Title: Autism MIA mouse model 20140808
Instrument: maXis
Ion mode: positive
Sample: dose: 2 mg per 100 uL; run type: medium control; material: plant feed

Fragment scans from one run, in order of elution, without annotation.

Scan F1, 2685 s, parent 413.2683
1. 129.982 = 20
2. 259.064 = 19
3. 300.126 = 21
4. 315.676 = 20
5. 371.163 = 100
6. 372.166 = 48
7. 373.165 = 30
8. 389.208 = 20
9. 410.295 = 19
10. 413.272 = 59

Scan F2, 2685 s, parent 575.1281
1. 247.229 = 27
2. 249.235 = 31
3. 265.049 = 28
4. 371.160 = 100
5. 373.166 = 34
6. 439.151 = 34
7. 507.136 = 53
8. 511.187 = 29
9. 573.336 = 28
10. 573.399 = 75

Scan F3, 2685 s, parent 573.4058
1. 277.205 = 40
2. 371.160 = 84
3. 439.143 = 100
4. 440.146 = 49
5. 508.143 = 68
6. 570.515 = 38
7. 570.723 = 39
8. 571.377 = 44
9. 571.418 = 39
10. 571.486 = 37

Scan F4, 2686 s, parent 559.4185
1. 153.053 = 27
2. 173.075 = 24
3. 240.916 = 21
4. 284.914 = 23
5. 312.880 = 18
6. 350.896 = 22
7. 536.261 = 18
8. 557.432 = 64
9. 557.440 = 33
10. 559.419 = 100

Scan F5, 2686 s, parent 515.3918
1. 117.059 = 25
2. 165.084 = 21
3. 190.133 = 29
4. 216.140 = 26
5. 224.137 = 22
6. 303.179 = 22
7. 379.015 = 26
8. 452.003 = 22
9. 513.408 = 28
10. 515.393 = 100

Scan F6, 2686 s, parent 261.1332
1. 58.901 = 17
2. 105.137 = 17
3. 141.947 = 3
4. 191.028 = 31
5. 232.110 = 30
6. 247.117 = 27
7. 248.128 = 23
8. 259.106 = 16
9. 261.130 = 100

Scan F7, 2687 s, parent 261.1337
1. 73.075 = 3
2. 133.945 = 21
3. 140.186 = 13
4. 176.137 = 15
5. 244.196 = 17
6. 248.140 = 13
7. 261.131 = 100

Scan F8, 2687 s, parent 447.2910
1. 188.041 = 17
2. 192.121 = 22
3. 204.136 = 17
4. 274.121 = 18
5. 345.414 = 21
6. 392.228 = 28
7. 444.272 = 25
8. 445.273 = 28
9. 445.281 = 21
10. 447.288 = 100

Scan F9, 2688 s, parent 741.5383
1. 226.945 = 65
2. 265.960 = 63
3. 266.177 = 46
4. 286.998 = 83
5. 385.989 = 47
6. 447.300 = 47
7. 704.963 = 66
8. 721.952 = 48
9. 739.436 = 53
10. 741.533 = 100

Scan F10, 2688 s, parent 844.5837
1. 157.100 = 41
2. 226.951 = 62
3. 371.170 = 71
4. 403.946 = 44
5. 413.265 = 50
6. 507.132 = 68
7. 711.095 = 100
8. 794.336 = 42
9. 801.792 = 62
10. 841.592 = 54

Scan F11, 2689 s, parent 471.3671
1. 121.012 = 21
2. 137.011 = 24
3. 221.104 = 26
4. 265.962 = 27
5. 372.165 = 28
6. 394.172 = 28
7. 400.786 = 23
8. 451.343 = 24
9. 452.277 = 25
10. 471.362 = 100

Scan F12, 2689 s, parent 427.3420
1. 133.048 = 34
2. 149.046 = 73
3. 158.962 = 27
4. 167.056 = 52
5. 168.067 = 23
6. 205.205 = 24
7. 215.097 = 21
8. 226.951 = 100
9. 424.262 = 23
10. 427.340 = 63

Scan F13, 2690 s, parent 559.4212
1. 131.072 = 15
2. 241.917 = 16
3. 303.138 = 16
4. 354.909 = 16
5. 366.197 = 14
6. 371.165 = 15
7. 466.855 = 14
8. 556.850 = 16
9. 557.428 = 23
10. 559.416 = 100

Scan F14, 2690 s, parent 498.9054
1. 152.119 = 24
2. 226.954 = 51
3. 362.917 = 27
4. 372.181 = 21
5. 455.328 = 21
6. 463.659 = 21
7. 464.267 = 26
8. 475.394 = 22
9. 496.374 = 36
10. 497.383 = 100

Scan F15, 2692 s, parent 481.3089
1. 171.009 = 37
2. 286.289 = 32
3. 294.317 = 43
4. 323.230 = 41
5. 371.162 = 70
6. 371.203 = 38
7. 439.164 = 68
8. 479.078 = 30
9. 479.314 = 28
10. 481.303 = 100

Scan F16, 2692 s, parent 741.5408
1. 184.072 = 44
2. 243.770 = 42
3. 286.994 = 93
4. 380.236 = 61
5. 406.208 = 49
6. 407.231 = 41
7. 494.335 = 48
8. 507.838 = 45
9. 695.846 = 50
10. 741.551 = 100

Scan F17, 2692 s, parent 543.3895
1. 135.000 = 80
2. 363.241 = 83
3. 371.165 = 72
4. 387.225 = 87
5. 439.176 = 87
6. 478.161 = 75
7. 501.315 = 75
8. 540.835 = 78
9. 541.358 = 75
10. 541.427 = 100

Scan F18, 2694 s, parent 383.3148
1. 146.113 = 18
2. 149.131 = 19
3. 161.973 = 22
4. 185.120 = 23
5. 216.140 = 21
6. 261.091 = 20
7. 270.092 = 19
8. 343.133 = 22
9. 381.276 = 17
10. 383.310 = 100

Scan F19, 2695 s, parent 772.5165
1. 195.001 = 100
2. 195.099 = 30
3. 226.953 = 83
4. 389.228 = 27
5. 515.450 = 31
6. 620.700 = 27
7. 769.511 = 35
8. 769.780 = 27
9. 770.509 = 41
10. 770.846 = 34

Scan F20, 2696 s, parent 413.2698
1. 97.102 = 25
2. 229.005 = 23
3. 301.146 = 21
4. 349.069 = 19
5. 371.166 = 100
6. 372.162 = 41
7. 375.280 = 20
8. 390.304 = 23
9. 411.186 = 22
10. 413.269 = 97

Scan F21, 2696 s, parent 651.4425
1. 227.134 = 36
2. 294.679 = 33
3. 339.910 = 42
4. 351.201 = 36
5. 648.493 = 34
6. 649.094 = 33
7. 649.371 = 35
8. 649.445 = 37
9. 649.466 = 70
10. 651.445 = 100

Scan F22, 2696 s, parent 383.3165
1. 140.150 = 27
2. 231.111 = 21
3. 244.106 = 23
4. 265.273 = 23
5. 301.174 = 24
6. 315.230 = 23
7. 360.117 = 25
8. 381.295 = 20
9. 381.304 = 20
10. 383.317 = 100

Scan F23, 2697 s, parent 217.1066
1. 144.079 = 19
2. 147.108 = 28
3. 164.984 = 28
4. 172.074 = 19
5. 200.140 = 19
6. 203.131 = 18
7. 214.136 = 10
8. 215.118 = 18
9. 215.176 = 26
10. 217.107 = 100

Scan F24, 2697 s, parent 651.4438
1. 173.154 = 39
2. 186.128 = 30
3. 302.850 = 34
4. 317.208 = 29
5. 408.267 = 28
6. 446.896 = 29
7. 519.903 = 29
8. 648.429 = 47
9. 649.431 = 45
10. 651.443 = 100

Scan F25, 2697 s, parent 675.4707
1. 202.126 = 35
2. 235.180 = 32
3. 254.179 = 36
4. 265.166 = 36
5. 265.961 = 49
6. 460.094 = 34
7. 638.867 = 36
8. 672.927 = 41
9. 673.451 = 45
10. 675.469 = 100

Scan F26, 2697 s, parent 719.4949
1. 283.016 = 48
2. 333.410 = 30
3. 371.164 = 82
4. 372.159 = 40
5. 461.323 = 56
6. 463.710 = 32
7. 626.844 = 30
8. 716.507 = 35
9. 717.525 = 47
10. 719.497 = 100

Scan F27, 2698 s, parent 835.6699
1. 158.970 = 27
2. 172.915 = 30
3. 173.078 = 56
4. 226.952 = 100
5. 286.986 = 54
6. 302.681 = 30
7. 566.899 = 39
8. 652.606 = 28
9. 833.606 = 35
10. 833.646 = 35

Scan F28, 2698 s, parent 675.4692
1. 197.973 = 27
2. 288.169 = 21
3. 357.987 = 22
4. 371.157 = 33
5. 566.029 = 18
6. 621.388 = 21
7. 659.706 = 19
8. 672.281 = 21
9. 672.936 = 33
10. 675.467 = 100

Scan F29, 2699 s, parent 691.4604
1. 118.124 = 36
2. 183.083 = 42
3. 376.988 = 47
4. 435.204 = 49
5. 571.047 = 48
6. 676.925 = 39
7. 689.459 = 51
8. 689.526 = 67
9. 689.726 = 45
10. 691.461 = 100

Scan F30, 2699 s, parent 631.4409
1. 115.106 = 39
2. 126.019 = 46
3. 362.939 = 59
4. 371.166 = 48
5. 573.473 = 43
6. 628.084 = 43
7. 628.772 = 55
8. 628.927 = 39
9. 629.509 = 52
10. 631.439 = 100
